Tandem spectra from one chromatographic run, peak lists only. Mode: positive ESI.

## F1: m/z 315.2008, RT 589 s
# m/z	rel. int.
81.0700	24.23
93.0700	28.37
95.0490	21.53
95.0851	28.26
105.0699	20.65
107.0856	35.71
119.0858	36.59
121.1013	29.01
133.1012	25.31
135.0802	20.82
145.1013	42.57
147.0806	21.02
147.1167	24.47
149.1331	50.45
157.1013	19.47
159.1171	29.78
161.0963	25.00
171.1173	21.19
177.1277	77.40
185.1330	28.98
197.1329	26.64
199.1487	20.75
203.1428	40.76
211.1483	30.61
239.1429	51.82
241.1583	22.24
251.1790	29.19
255.1750	20.99
257.1540	74.04
259.1693	25.15
269.1899	61.38
279.1741	40.52
283.1699	42.49
297.1845	100.00
300.0630	31.06
312.3248	27.38

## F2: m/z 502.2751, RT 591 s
# m/z	rel. int.
55.0542	4.75
83.0489	16.05
101.0597	100.00
102.0629	4.85
215.1436	4.86
233.1536	15.32
255.1746	5.83
273.1850	15.15
291.1952	15.33
297.1847	5.92
315.1955	25.42
316.1995	5.27
333.2061	14.51
406.2193	7.45
410.2220	4.69
420.2172	7.40
436.2294	6.90
440.2327	29.30
440.7341	14.56
441.2389	13.50
441.7411	4.86
447.2398	7.55
456.2452	11.36
456.7485	6.76
461.2351	4.90
465.2504	7.51
470.2434	31.69
470.7446	16.21
471.2472	5.83
473.2520	6.62
477.2518	4.59
486.2563	17.59
486.7577	8.77
489.2165	31.86
490.2191	8.14
502.2698	8.20

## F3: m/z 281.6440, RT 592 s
# m/z	rel. int.
55.0543	14.28
81.0697	26.17
83.0490	31.59
93.0698	17.10
95.0854	33.50
98.9753	10.69
101.0595	12.71
105.0699	20.89
107.0858	20.64
109.1010	23.56
119.0856	18.49
121.1014	15.99
131.0858	8.39
133.1012	17.41
139.0066	45.36
145.1013	18.90
147.1167	13.24
157.0172	61.28
159.1166	19.73
161.1324	23.40
175.0279	85.99
185.1329	8.23
187.1485	18.40
193.0385	100.00
199.0278	16.56
201.1641	18.80
217.0386	62.45
227.0589	8.70
227.1793	10.22
231.0540	24.54
235.0490	24.88
241.1275	14.86
243.0540	13.23
245.0699	34.20
247.0485	8.34
250.1326	10.25

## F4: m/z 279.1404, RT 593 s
# m/z	rel. int.
55.0543	12.84
69.0697	8.28
81.0697	20.72
83.0488	29.96
93.0697	11.85
95.0853	24.38
101.0591	8.79
105.0699	15.65
107.0857	13.66
109.1014	14.78
119.0855	11.83
121.1009	10.85
133.1013	12.99
139.0065	24.77
145.1012	13.10
147.1170	9.90
157.0169	36.69
159.1166	13.64
161.1324	14.34
175.0275	60.69
185.1326	7.50
187.1481	11.11
193.0384	92.04
194.0208	10.50
199.0276	8.96
201.1636	14.79
204.0908	8.22
209.0445	100.00
210.0484	11.90
217.0381	40.58
231.0543	12.89
235.0494	15.28
241.1268	11.90
243.0539	9.81
245.0697	27.15
250.1327	8.09

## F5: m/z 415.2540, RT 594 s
# m/z	rel. int.
83.0490	9.70
95.0853	12.30
107.0856	7.62
109.1013	30.08
119.0855	4.22
133.1011	18.49
145.1014	7.30
147.1171	4.35
159.1167	10.33
173.1322	10.43
177.0907	10.97
187.1485	9.20
189.0914	5.33
201.1637	67.63
202.1671	9.75
203.1069	5.23
207.1018	4.30
221.1168	38.70
225.1640	6.44
241.1945	5.82
251.1791	12.71
255.1376	4.05
269.1899	25.20
270.1935	4.36
271.1688	14.22
297.1840	21.57
301.1795	4.19
315.1951	100.00
316.1988	19.03
413.1561	12.18

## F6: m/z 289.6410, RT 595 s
# m/z	rel. int.
55.0542	16.11
81.0695	23.88
83.0492	32.40
95.0853	38.60
105.0705	21.18
106.0865	29.39
107.0860	25.73
109.1008	25.15
119.0862	36.33
121.1011	29.81
123.1168	16.97
131.0852	15.78
133.1014	33.86
135.1169	24.88
139.0065	18.13
145.1011	28.05
147.1171	32.47
149.1319	20.50
157.0170	23.49
159.1165	32.28
161.1326	32.10
171.1156	16.74
173.1321	19.01
175.0279	36.52
175.1478	20.40
187.1477	17.21
193.0382	100.00
199.1487	20.54
201.1636	25.00
216.0541	34.01
217.0366	17.35
221.0814	42.48
227.1790	16.04
229.1594	15.30
234.0644	34.86
245.0683	17.49

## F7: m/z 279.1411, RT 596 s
# m/z	rel. int.
55.0542	6.46
69.0696	4.73
81.0696	9.06
83.0489	16.75
93.0699	6.32
95.0851	11.10
105.0698	7.99
107.0859	6.99
109.1016	7.57
119.0853	8.90
121.1012	8.34
133.1010	9.59
139.0066	14.06
145.1012	7.72
147.1169	6.05
157.0171	22.58
157.1010	4.18
159.1170	10.10
161.1325	14.31
175.0277	26.90
189.1640	5.23
193.0384	50.83
194.0214	9.82
199.0271	5.31
199.1475	4.60
201.1639	7.77
209.0444	100.00
210.0470	11.19
217.0385	20.72
227.0585	5.02
231.0542	8.52
235.0491	8.95
241.1273	10.73
243.0540	6.27
245.0696	23.03
247.0480	4.92

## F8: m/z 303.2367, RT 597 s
# m/z	rel. int.
81.0697	16.89
83.0490	21.24
91.0540	27.61
93.0698	13.92
95.0854	23.58
105.0700	23.82
107.0851	15.53
109.1010	15.78
119.0857	13.76
121.1008	13.71
133.1011	12.40
139.0064	15.47
145.1006	13.28
147.1169	11.76
157.0171	21.34
159.1167	13.55
161.1324	26.42
175.0279	26.78
189.1637	9.91
193.0384	41.28
199.0272	10.82
201.1639	17.31
212.2374	23.08
217.0384	39.87
227.0589	10.55
232.1221	17.03
235.0491	14.92
240.1198	11.13
241.1270	71.97
245.0693	37.08
250.1319	12.92
253.1090	11.54
254.1169	18.33
261.1244	14.70
270.1300	100.00
279.1353	17.91

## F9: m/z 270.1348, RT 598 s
# m/z	rel. int.
55.0543	14.26
81.0697	19.67
83.0488	37.23
93.0698	16.75
95.0851	29.81
101.0594	14.95
105.0700	19.48
107.0861	19.29
109.1010	21.61
119.0855	23.30
121.1015	17.82
133.1010	24.44
135.1165	16.24
139.0057	14.69
145.1009	30.64
147.1172	16.14
157.0174	23.90
157.1011	16.76
159.1168	32.74
161.1325	21.67
171.1183	10.89
173.1311	13.04
175.0278	47.27
175.1122	11.02
175.1480	12.81
185.1320	11.27
193.0378	100.00
195.0539	12.12
199.1487	13.84
205.1594	15.99
211.1477	12.41
215.1444	11.32
217.0378	14.49
231.0537	15.54
233.1526	30.18
245.0689	13.78

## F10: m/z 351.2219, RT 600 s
# m/z	rel. int.
81.0696	7.47
95.0855	13.50
107.0857	9.42
109.1014	9.52
111.0805	28.49
121.1012	12.02
133.1014	11.44
145.1015	6.24
147.1169	13.78
149.1323	18.59
175.1474	6.48
189.1632	9.94
205.1586	14.50
211.1477	9.75
229.1583	7.06
239.1277	6.86
241.1941	7.52
251.1790	6.88
257.1533	37.43
258.1566	6.46
269.1893	15.12
275.1637	36.84
276.1674	7.91
285.1838	11.74
287.1999	13.27
293.1745	100.00
294.1779	16.83
297.1848	28.96
298.1884	6.22
303.1956	9.55
315.1950	47.75
316.1981	9.89
321.2061	48.71
322.2092	10.82
333.2058	85.94
334.2085	18.21

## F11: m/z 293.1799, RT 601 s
# m/z	rel. int.
55.0542	23.72
81.0697	25.77
83.0492	54.59
93.0703	38.46
95.0858	46.94
101.0592	34.07
105.0701	18.51
107.0855	75.44
109.1012	21.44
119.0852	28.00
121.1007	32.48
131.0854	18.93
133.1008	32.86
135.1167	18.61
145.1006	27.24
147.1167	50.35
149.1325	55.92
157.0168	18.17
159.1172	24.03
161.1325	28.81
169.1004	16.55
171.1162	16.86
173.1332	30.65
175.0270	26.33
175.1478	59.13
187.1470	18.68
193.0381	58.19
195.0543	17.62
197.1325	21.00
199.1478	17.59
201.1643	37.25
211.1475	55.36
215.1424	17.24
229.1581	39.96
257.1533	100.00
275.1630	53.86

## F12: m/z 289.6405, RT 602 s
# m/z	rel. int.
55.0544	14.33
81.0696	25.59
83.0490	29.93
93.0694	19.34
95.0854	30.22
105.0691	22.55
107.0860	33.18
109.1015	23.38
119.0854	29.47
121.1017	25.85
131.0860	14.88
133.1012	25.10
139.0063	18.03
145.1016	16.54
147.1167	35.94
149.1318	29.37
157.0175	25.56
159.1163	24.27
161.1328	21.14
171.1171	14.92
173.1315	19.69
175.0276	45.04
175.1490	20.79
185.1329	14.25
187.1478	16.98
193.0381	100.00
197.1323	14.79
199.1473	20.97
201.1640	22.74
211.1486	24.55
216.0547	21.01
221.0803	34.13
229.1591	17.25
234.0642	24.67
257.1534	36.87
275.1648	18.12

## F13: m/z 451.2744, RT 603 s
# m/z	rel. int.
83.0490	32.15
95.0854	7.39
101.0596	23.32
109.1011	5.12
111.0807	11.79
133.1008	5.30
147.1169	6.22
149.1324	7.51
189.1639	4.90
205.1583	6.39
239.1280	5.16
255.1374	5.30
257.1532	18.27
269.1900	7.75
273.1483	10.93
275.1638	18.52
285.1847	11.72
287.2005	10.90
293.1743	100.00
294.1783	17.00
297.1847	22.13
299.1989	5.76
303.1950	6.84
313.1794	11.20
315.1954	34.28
316.1988	6.62
317.2096	6.80
321.2055	38.33
322.2097	8.25
331.1897	18.77
332.1934	5.23
333.2060	76.12
334.2083	15.44
349.2003	6.33
351.2167	19.69
352.2208	4.91

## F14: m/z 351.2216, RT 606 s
# m/z	rel. int.
81.0697	9.92
93.0697	7.21
95.0853	18.33
105.0699	6.80
107.0852	12.55
109.1012	11.40
111.0804	34.25
119.0854	6.12
121.1012	10.45
133.1010	8.68
147.1168	13.93
149.1323	18.71
175.1475	5.98
189.1639	10.43
205.1590	17.22
211.1481	7.26
229.1590	8.39
239.1280	9.17
241.1952	7.73
251.1790	6.34
257.1536	30.10
269.1900	14.79
275.1642	34.57
285.1848	7.39
287.2004	12.92
293.1744	100.00
294.1780	19.06
297.1850	26.46
303.1950	8.01
315.1952	53.22
316.1984	9.08
321.2057	60.89
322.2097	11.10
333.2060	87.01
334.2098	18.96
351.2165	31.79

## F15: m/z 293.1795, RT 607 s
# m/z	rel. int.
55.0543	5.82
81.0696	10.42
83.0490	12.70
93.0694	15.64
95.0856	11.97
101.0596	17.90
105.0696	6.82
107.0855	25.81
109.1016	7.04
119.0855	9.03
121.1011	12.19
131.0849	5.34
133.1015	7.01
135.1169	6.05
145.1007	7.46
147.1168	15.77
149.1324	22.61
157.0175	5.48
159.1164	5.60
161.1320	8.80
173.1321	9.66
175.0269	6.88
175.1480	16.56
193.0384	17.07
197.1328	5.34
201.1628	9.84
208.0359	10.68
211.1473	17.49
223.0596	100.00
224.0631	11.94
229.1584	16.30
234.0652	6.46
239.1427	6.02
257.1531	30.74
258.1551	5.51
275.1638	18.58

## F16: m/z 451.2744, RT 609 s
# m/z	rel. int.
55.0544	8.87
83.0488	100.00
95.0851	9.88
101.0595	38.31
111.0806	11.44
147.1165	7.86
149.1323	7.76
205.1586	9.17
251.1266	11.22
253.1425	8.16
255.1374	9.63
257.1536	27.98
265.1430	9.91
269.1901	10.03
273.1471	10.29
275.1632	20.17
285.1841	24.61
285.2210	10.38
287.1998	12.05
293.1740	67.24
294.1778	11.90
295.1684	9.21
297.1841	32.89
298.1893	8.29
299.2003	7.82
303.1942	10.50
313.1789	19.51
315.1945	42.85
316.1989	9.50
321.2052	35.74
331.1895	39.79
332.1929	10.73
333.2055	70.51
334.2079	14.48
349.2003	15.37
351.2159	18.10

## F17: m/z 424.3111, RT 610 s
# m/z	rel. int.
69.0695	7.19
81.0705	7.37
83.0494	22.86
95.0856	10.68
101.0599	69.04
109.1013	22.08
121.1008	9.49
133.1010	23.45
145.1007	9.58
147.1163	7.90
159.1169	8.20
161.1322	11.07
171.1378	7.07
172.1404	6.99
187.1474	6.91
201.1635	10.56
205.1219	21.68
217.1947	9.36
219.1750	9.61
227.1788	18.63
243.1740	10.49
245.1890	73.63
246.1927	15.73
255.2112	9.30
257.1533	12.05
257.2258	10.98
267.2103	13.51
273.2213	18.59
275.2371	9.42
285.2206	49.12
286.2242	15.97
299.2001	100.00
300.2033	27.00
301.2108	8.40
303.2310	54.69
304.2345	14.16

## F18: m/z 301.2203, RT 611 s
# m/z	rel. int.
81.0332	52.73
81.0696	27.03
93.0696	23.36
95.0489	90.44
95.0853	54.61
97.0646	13.29
105.0697	16.45
107.0856	28.00
109.0649	11.83
109.1012	32.11
111.0805	100.00
119.0854	14.87
121.1011	18.68
133.1011	13.32
135.0804	14.71
135.1169	15.75
145.1010	13.01
147.0803	35.58
147.1167	14.54
149.0962	21.16
149.1324	49.58
159.1166	13.28
161.0960	21.63
161.1323	31.69
187.1117	12.86
189.1640	17.28
201.1272	12.38
201.1638	22.55
207.1742	35.11
219.1744	33.15
225.1637	17.96
241.1583	18.01
243.1743	56.34
265.1950	16.54
283.2054	91.67
284.2093	18.19

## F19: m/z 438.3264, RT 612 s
# m/z	rel. int.
83.0489	10.02
95.0855	15.87
101.0597	21.19
107.0854	8.14
109.1012	12.54
111.0806	9.94
121.1013	10.21
145.1010	11.91
147.1167	9.56
159.1167	11.13
161.1324	12.54
175.1480	8.42
185.1323	9.17
187.1483	7.79
189.1635	8.80
199.1479	7.74
201.1638	32.25
217.1951	19.68
219.1743	46.66
227.1793	53.32
228.1830	9.53
245.1898	100.00
246.1931	18.40
255.2107	45.70
256.2142	8.09
257.2258	18.91
267.2105	35.86
273.2210	43.14
274.2245	8.21
275.2365	9.49
285.2211	97.80
286.2247	19.46
291.2312	8.06
303.2316	49.00
304.2352	9.84
319.2266	11.00

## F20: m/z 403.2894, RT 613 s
# m/z	rel. int.
81.0697	9.04
83.0490	34.96
95.0854	17.74
97.0648	7.07
101.0597	36.77
107.0856	10.07
109.1014	13.77
111.0804	8.70
121.1011	8.76
133.1013	9.31
145.1011	10.16
147.1168	12.37
159.1167	10.19
161.1323	8.85
173.1324	7.31
177.1275	8.04
185.1325	9.22
187.1481	7.98
199.1481	7.06
201.1640	7.18
217.1950	15.04
227.1794	41.04
245.1898	100.00
246.1933	18.23
255.2106	43.29
256.2141	8.33
257.2264	18.04
267.2107	25.27
273.2211	34.77
275.2367	7.48
283.2055	9.37
285.2210	69.38
286.2247	14.05
301.2162	8.37
303.2317	47.22
304.2354	8.85

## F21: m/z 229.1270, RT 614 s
# m/z	rel. int.
67.0545	4.45
69.0703	4.79
79.0537	5.70
81.0697	11.34
91.0538	6.66
93.0698	17.18
95.0854	17.74
105.0700	13.07
107.0856	13.90
109.1004	8.92
117.0703	7.59
119.0853	20.79
121.1012	10.91
129.0701	9.59
131.0851	22.61
133.1011	21.07
135.1164	5.96
143.0850	17.72
145.1011	25.71
147.1165	12.89
157.1007	20.07
159.1160	15.77
169.1008	4.39
171.1165	38.16
172.1225	13.15
173.1317	13.26
175.0282	6.34
185.1320	34.67
186.1382	10.24
187.1478	4.87
193.0384	23.19
199.1482	13.05
211.0264	13.93
212.1558	4.78
222.0554	6.86
227.1789	100.00

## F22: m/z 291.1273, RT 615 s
# m/z	rel. int.
81.0697	19.01
93.0692	14.15
95.0849	18.37
101.0592	11.64
105.0695	11.04
107.0849	30.27
109.1010	25.63
119.0851	21.02
121.1014	16.20
123.1172	12.79
131.0856	16.77
133.1012	21.84
135.1160	13.05
139.0054	13.49
145.1012	18.53
147.1163	21.00
149.1315	12.93
157.0167	24.76
159.1160	27.76
161.1319	25.37
173.1315	15.69
175.0268	28.71
175.1474	16.36
185.1311	14.49
193.0380	100.00
199.1479	10.74
201.1630	14.45
216.0546	18.25
223.0603	50.88
227.1782	13.98
233.1901	11.35
234.0649	36.30
239.1318	10.78
248.1363	11.15
255.2103	12.59
273.1812	11.29

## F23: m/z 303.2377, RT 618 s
# m/z	rel. int.
81.0697	64.99
83.0485	41.50
93.0697	41.28
95.0855	82.23
105.0700	40.33
107.0855	62.74
109.1012	76.81
119.0852	49.27
121.1006	62.35
131.0852	36.28
133.1007	73.29
135.1167	44.19
145.1010	53.81
147.1167	69.73
149.1322	56.01
159.1161	69.92
161.1321	71.39
173.1323	40.28
175.0271	45.43
177.0068	34.06
187.1470	44.19
189.1638	35.60
193.0378	75.83
199.1474	48.10
201.1638	49.61
227.1789	65.28
239.1112	37.08
240.1190	34.67
245.0688	44.58
245.1896	76.46
249.1252	37.35
255.2105	37.79
283.2049	49.07
285.2205	49.58
301.0690	46.17
301.2154	100.00

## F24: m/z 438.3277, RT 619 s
# m/z	rel. int.
83.0489	33.79
95.0854	15.56
107.0852	10.53
109.1009	11.27
121.1012	12.17
133.1012	11.24
145.1011	18.42
147.1165	19.86
159.1166	20.84
161.1319	11.46
173.1325	10.91
185.1319	13.88
187.1478	9.89
189.1636	14.86
199.1474	20.72
203.1431	10.05
213.1636	12.05
217.1583	34.96
225.1639	11.20
227.1789	12.45
243.1738	10.36
245.1897	13.28
245.2252	10.61
255.2102	71.34
256.2137	18.79
265.1945	20.37
273.2206	55.62
274.2239	14.15
283.2050	100.00
284.2087	25.81
285.2198	12.40
301.2153	74.22
302.2190	19.02
315.1948	10.34
317.2106	58.94
318.2138	15.73

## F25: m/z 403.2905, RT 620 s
# m/z	rel. int.
55.0542	13.79
81.0696	11.90
83.0489	59.62
95.0854	21.07
97.0647	11.43
105.0698	10.86
107.0855	14.45
109.1013	16.26
119.0853	10.41
121.1013	10.68
133.1011	11.93
145.1008	14.29
147.1168	34.13
159.1168	20.63
161.1323	9.06
173.1323	12.16
175.1116	12.19
177.1273	8.47
185.1321	14.07
187.1480	9.33
199.1478	15.88
203.1429	9.77
213.1633	9.81
215.1791	13.55
225.1638	16.65
243.1742	17.08
255.2105	63.23
256.2140	15.78
265.1947	21.45
273.2210	40.19
274.2245	9.38
283.2052	100.00
284.2085	25.71
301.2158	82.62
302.2190	21.92
315.1955	9.51

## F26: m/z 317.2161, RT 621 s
# m/z	rel. int.
55.0542	17.76
81.0694	8.42
83.0490	60.50
93.0694	7.12
95.0492	9.66
95.0851	14.59
105.0694	9.89
107.0854	11.82
109.1010	13.48
119.0856	15.22
121.1007	14.61
131.0850	7.61
133.1008	18.21
135.1165	6.95
143.0851	7.84
145.1004	11.66
147.0799	13.78
147.1168	12.87
149.0961	8.03
157.1011	14.43
159.1164	24.27
161.0957	13.53
161.1323	10.41
173.1308	9.59
189.1633	16.54
199.1476	22.00
201.1637	9.66
217.1576	10.45
251.1796	7.16
257.1526	13.09
259.1687	10.47
269.1892	26.34
297.1832	11.18
299.1988	7.37
315.0859	15.37
315.1944	100.00

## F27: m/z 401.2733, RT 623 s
# m/z	rel. int.
55.0543	22.58
81.0696	18.19
83.0489	99.02
93.0698	10.66
95.0852	30.15
97.0646	13.40
105.0700	13.50
107.0855	17.94
109.1014	33.67
119.0854	13.45
121.1013	10.70
133.1010	25.78
145.1012	11.25
147.1167	28.83
159.1167	16.82
171.1169	9.10
173.1323	10.76
175.1115	10.31
185.1324	13.92
187.1477	9.05
199.1480	14.84
203.1430	8.77
205.1218	19.65
215.1792	10.86
217.1588	8.92
225.1637	16.33
243.1740	17.07
255.2104	65.58
256.2137	12.56
265.1948	22.09
273.2208	45.85
283.2054	100.00
284.2090	20.15
299.2001	32.74
301.2159	91.21
302.2195	16.91

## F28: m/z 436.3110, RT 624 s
# m/z	rel. int.
83.0491	51.22
95.0854	25.42
109.1009	19.09
133.1011	21.84
137.0269	16.31
145.1012	20.72
147.1168	23.45
159.1163	23.49
161.1322	20.46
185.1320	18.70
189.1639	17.61
199.1480	24.19
201.1636	32.74
217.1583	29.59
219.1737	33.86
225.1639	17.61
227.1790	41.97
243.1752	16.55
245.1895	67.92
255.2108	91.46
257.1541	17.93
265.1941	24.35
267.2094	23.08
273.1844	50.00
273.2211	73.78
275.1637	20.00
283.2056	100.00
284.2091	16.80
285.2211	64.65
299.2007	86.08
300.2032	19.58
301.2158	89.79
302.2197	14.83
303.2314	33.01
315.1948	29.66
317.2104	63.28

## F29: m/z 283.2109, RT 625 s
# m/z	rel. int.
55.0541	30.27
69.0707	30.44
81.0697	52.29
83.0485	49.34
93.0697	43.19
95.0852	87.21
105.0696	68.07
107.0854	66.94
109.1010	70.80
119.0855	73.54
121.1012	65.58
131.0853	42.04
133.1012	91.26
135.1170	45.68
145.1005	77.93
147.1170	66.11
149.1331	28.96
157.1007	31.52
159.1162	75.44
161.1324	44.17
171.1170	51.42
173.1318	46.46
175.0278	44.02
181.0373	40.14
185.1318	40.67
187.1478	32.01
193.0376	57.96
195.0542	55.66
197.1330	30.62
199.1481	45.92
200.0755	40.89
201.1630	36.50
211.1482	39.04
225.1635	56.15
227.1783	100.00
267.2104	50.73

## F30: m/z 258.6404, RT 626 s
# m/z	rel. int.
55.0542	19.50
81.0697	27.11
83.0494	29.20
93.0698	23.28
95.0852	34.43
105.0697	27.43
107.0853	47.24
109.1006	27.08
119.0852	29.21
121.1001	21.48
131.0854	15.81
133.1010	28.67
135.1158	12.31
139.0068	14.37
143.0851	17.71
145.1017	28.99
147.1164	27.77
157.0175	21.84
157.1012	19.00
159.1168	32.24
161.1323	22.36
166.0649	18.00
167.0726	100.00
168.0755	16.36
173.1325	19.54
175.0271	35.36
185.1318	17.82
189.1625	11.64
193.0384	84.34
199.1476	34.13
201.1634	49.37
211.0252	15.00
215.1788	14.16
219.0392	14.91
230.0450	15.30
243.1741	12.86

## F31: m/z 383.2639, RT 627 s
# m/z	rel. int.
83.0490	66.93
95.0851	17.20
101.0596	45.50
105.0694	13.54
119.0853	19.09
121.1009	22.48
123.1165	16.43
133.1014	23.07
135.1155	13.05
145.1001	15.39
147.1171	34.97
161.1323	13.85
167.1078	14.90
185.1317	19.48
201.1627	16.98
221.1527	49.63
222.1575	75.29
244.1783	16.38
250.1880	15.20
255.2100	25.03
261.1852	23.85
262.1874	76.57
273.1487	19.21
283.2050	22.11
285.1849	36.80
285.2215	27.40
291.1568	19.84
301.0699	74.68
302.0729	18.31
313.1795	14.72
321.3142	20.99
331.1858	14.36
338.3415	76.91
339.3445	21.46
380.3309	100.00
381.3361	29.94

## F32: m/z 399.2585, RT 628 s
# m/z	rel. int.
83.0490	9.46
95.0851	12.41
105.0699	6.09
107.0853	5.33
109.1012	45.73
111.0440	5.55
119.0854	14.40
125.0597	6.63
133.1010	63.67
134.1044	5.76
145.1014	5.57
147.1166	14.03
159.1162	7.92
171.1165	7.59
179.1069	8.02
191.1064	24.95
201.1633	5.30
203.1060	11.55
205.1217	66.70
206.1254	9.69
215.1061	23.62
217.1220	17.97
229.1218	23.67
243.1375	14.84
255.1373	6.41
257.1534	24.57
269.1894	5.48
271.1691	6.69
283.2054	9.02
295.1686	15.87
299.1997	100.00
300.2036	18.75
301.2145	7.56
313.1804	12.45
315.1946	28.44
316.1986	6.61

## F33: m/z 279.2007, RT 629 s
# m/z	rel. int.
69.0696	5.62
81.0697	6.80
93.0699	6.85
95.0856	8.39
105.0696	5.93
107.0853	5.79
109.1010	6.98
119.0853	9.27
121.1012	6.43
133.1014	9.67
135.1163	4.31
145.1012	6.29
147.1165	6.34
154.0155	4.01
157.0167	5.59
159.1166	9.22
161.1325	9.77
170.9971	5.61
173.1333	4.52
175.0278	6.54
181.0375	9.30
185.1322	4.39
189.0071	9.06
193.0382	14.53
194.0210	9.66
201.1637	8.45
203.1431	4.84
209.0442	100.00
210.0473	11.99
221.1535	16.22
249.1848	4.17
261.1837	8.31
271.0492	4.93
276.1632	5.56

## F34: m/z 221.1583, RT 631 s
# m/z	rel. int.
56.9651	7.75
69.0698	5.49
79.0534	7.32
81.0698	18.13
91.0539	6.20
93.0694	20.85
95.0858	13.48
105.0696	24.12
107.0857	31.40
109.0651	4.41
109.1017	12.35
119.0854	26.46
121.1011	17.71
123.0797	4.52
131.0858	4.47
133.1016	13.95
135.0792	5.41
135.1175	5.99
145.1012	9.12
147.1162	12.24
155.9749	7.35
157.1010	5.32
159.1176	15.37
160.1206	5.62
161.0966	4.56
161.1319	100.00
162.1357	14.09
163.1485	7.28
165.0911	6.98
175.1479	8.76
177.9546	8.20
185.1315	6.68
201.1631	8.06
203.1428	12.46
203.1794	10.22
219.1738	26.05

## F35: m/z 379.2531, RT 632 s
# m/z	rel. int.
83.0490	8.12
101.0598	31.13
107.0854	5.63
111.0804	11.61
121.1004	4.13
133.1011	5.15
159.1168	5.39
161.1320	6.88
167.1063	8.43
185.1320	7.31
201.1269	6.04
201.1637	6.55
203.1427	16.65
215.1795	6.91
221.1532	100.00
222.1570	14.58
231.1742	4.75
233.1882	4.84
243.1738	16.20
249.1844	27.27
250.1886	4.84
259.1692	4.18
261.1846	61.13
262.1876	12.20
273.1477	4.62
279.1958	14.78
291.1585	8.99
313.1797	5.34
331.1896	7.72

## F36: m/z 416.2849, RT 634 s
# m/z	rel. int.
83.0492	11.47
101.0596	14.03
109.1014	23.57
110.0600	5.47
111.0803	4.82
121.1011	4.79
133.1014	6.11
138.0910	4.46
152.1070	7.89
171.1381	5.19
190.1225	34.84
191.1261	4.44
201.1633	4.21
203.1066	14.16
204.1382	9.14
216.1384	11.54
218.1540	6.99
230.1543	5.14
242.1536	6.12
256.1694	16.71
257.1537	15.64
258.1850	78.22
259.1887	14.37
285.1854	7.89
286.2163	100.00
287.2195	20.59
296.2006	7.82
297.1848	29.35
298.1882	7.49
298.2164	90.92
299.2196	17.11
313.1797	4.90
315.1948	30.57
316.1990	8.75
316.2269	23.11
317.2308	4.43

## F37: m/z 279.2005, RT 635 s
# m/z	rel. int.
69.0699	7.53
81.0697	17.52
83.0490	10.21
93.0697	12.27
95.0853	19.81
105.0696	14.65
107.0853	12.61
109.1014	12.06
111.0803	7.39
119.0853	14.77
121.1011	15.55
131.0854	7.42
133.1009	18.41
139.0063	10.16
145.1015	17.76
147.1169	12.51
152.9857	26.20
157.0173	14.86
158.9963	8.61
159.1167	22.83
161.1322	39.58
170.9964	39.26
173.1326	12.41
175.0277	23.93
177.0065	11.90
189.0070	67.58
189.1637	9.36
193.0380	48.10
194.0211	11.14
201.1635	21.37
207.0175	13.50
209.0443	100.00
210.0479	12.13
221.1533	29.42
261.1846	18.68
271.0484	30.10

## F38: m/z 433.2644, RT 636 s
# m/z	rel. int.
83.0490	34.08
101.0596	11.43
109.1011	4.96
111.0804	6.03
189.0910	4.00
203.1066	43.92
204.1101	5.64
239.1429	14.97
255.1375	9.84
257.1534	64.50
258.1570	11.34
269.1896	11.26
275.1642	8.98
279.1741	9.63
285.1847	29.49
286.1883	5.77
287.2003	8.72
295.1692	4.26
297.1844	95.31
298.1881	21.81
303.1955	4.43
315.1951	100.00
316.1989	22.49

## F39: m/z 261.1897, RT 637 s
# m/z	rel. int.
55.0542	12.28
81.0699	22.22
83.0487	26.07
91.0536	13.92
93.0694	20.58
95.0853	20.24
101.0600	10.78
105.0692	16.20
107.0854	29.03
109.1005	17.14
119.0850	33.35
121.1010	21.39
131.0854	13.44
133.1007	29.32
145.1009	15.64
147.1162	24.16
157.0164	11.21
157.1020	19.48
159.1162	34.62
161.1315	24.02
166.0647	20.84
167.0725	100.00
168.0753	13.21
173.1325	16.74
175.0278	16.97
183.1170	10.46
185.1322	17.83
193.0392	42.24
199.1473	22.16
201.1635	73.68
203.1786	10.13
240.1450	24.05
241.1947	26.27
259.1220	99.66
259.1665	95.46
259.2055	21.11

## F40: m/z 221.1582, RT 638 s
# m/z	rel. int.
55.0538	9.41
56.9647	11.38
57.0698	25.32
69.0331	28.91
81.0697	39.01
93.0697	42.31
95.0850	28.22
97.0645	12.42
105.0698	28.59
107.0856	54.05
108.0883	12.13
109.0647	16.24
109.1013	49.98
111.0801	15.88
119.0856	28.56
121.1008	30.30
123.1165	22.83
125.0966	10.16
131.0851	16.82
133.1001	31.01
135.0800	27.20
135.1171	46.29
137.0965	22.71
145.1017	30.30
147.1166	25.93
149.0955	24.26
155.9738	20.61
159.1166	38.96
161.1321	46.31
163.1107	17.53
163.1476	11.32
177.1628	15.75
177.9574	22.96
201.1640	25.83
202.1667	12.06
219.1736	100.00

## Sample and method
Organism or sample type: Psiadia dentata
Preparation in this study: Leaves dried, ASE extraction with ethyl acetate, fractionated into isohexane and methanol fractions; UHPLC-DAD-ESI-QTOF-MS/MS, positive mode, MS2 at 20 and 40 eV collision energy.
This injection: material: leaves; method: MS/MS collision energy 20 eV, positive mode
Dataset: LC-MS/MS analysis of Psiadia dentata from Reunion Island
Tags: Psiadia, dentata, Reunion
Repository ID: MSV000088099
